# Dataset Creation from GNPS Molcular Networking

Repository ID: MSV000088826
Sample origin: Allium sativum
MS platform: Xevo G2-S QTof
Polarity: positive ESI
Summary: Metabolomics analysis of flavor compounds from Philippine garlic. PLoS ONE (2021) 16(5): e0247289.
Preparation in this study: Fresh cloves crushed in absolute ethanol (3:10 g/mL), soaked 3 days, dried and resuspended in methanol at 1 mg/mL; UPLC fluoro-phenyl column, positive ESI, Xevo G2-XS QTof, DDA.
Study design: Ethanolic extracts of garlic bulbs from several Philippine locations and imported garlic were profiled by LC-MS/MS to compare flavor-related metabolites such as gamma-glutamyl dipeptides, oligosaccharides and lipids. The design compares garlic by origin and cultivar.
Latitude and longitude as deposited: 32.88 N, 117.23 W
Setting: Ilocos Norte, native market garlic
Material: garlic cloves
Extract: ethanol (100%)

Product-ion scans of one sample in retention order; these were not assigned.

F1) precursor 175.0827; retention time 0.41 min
116.071=999
130.099=542
158.093=262
112.087=105

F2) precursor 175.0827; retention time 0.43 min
116.071=999
130.099=509
158.093=259
112.085=91

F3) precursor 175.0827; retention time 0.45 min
116.071=999
130.097=525
158.093=225
117.934=122
112.089=120
116.976=46

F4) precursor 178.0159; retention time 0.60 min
137.014=999
136.077=467
120.014=323
123.043=210
114.054=146
119.052=144
161.031=84
165.057=73
113.062=57
132.043=54
147.046=51
139.007=50

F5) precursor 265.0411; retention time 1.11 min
119.016=999
151.924=139
136.044=114
223.908=92
130.050=86

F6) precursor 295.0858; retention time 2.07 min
166.086=999
120.081=911
278.102=102
232.097=65
167.090=60
130.050=45
121.083=45
186.090=43

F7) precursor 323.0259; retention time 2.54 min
151.984=999
194.029=687
104.984=261
130.050=207
249.056=137
260.042=122
177.005=117
306.045=99
282.033=78
195.034=72
153.978=67
152.990=60
243.891=57
232.035=50
148.025=46
196.029=45
120.014=45

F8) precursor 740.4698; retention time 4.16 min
599.508=999
600.510=314
601.528=41

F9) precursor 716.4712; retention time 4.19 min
575.507=999
576.509=297

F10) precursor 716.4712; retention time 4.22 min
575.507=999
576.509=281

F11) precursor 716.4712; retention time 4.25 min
575.507=999
576.509=248
577.521=62
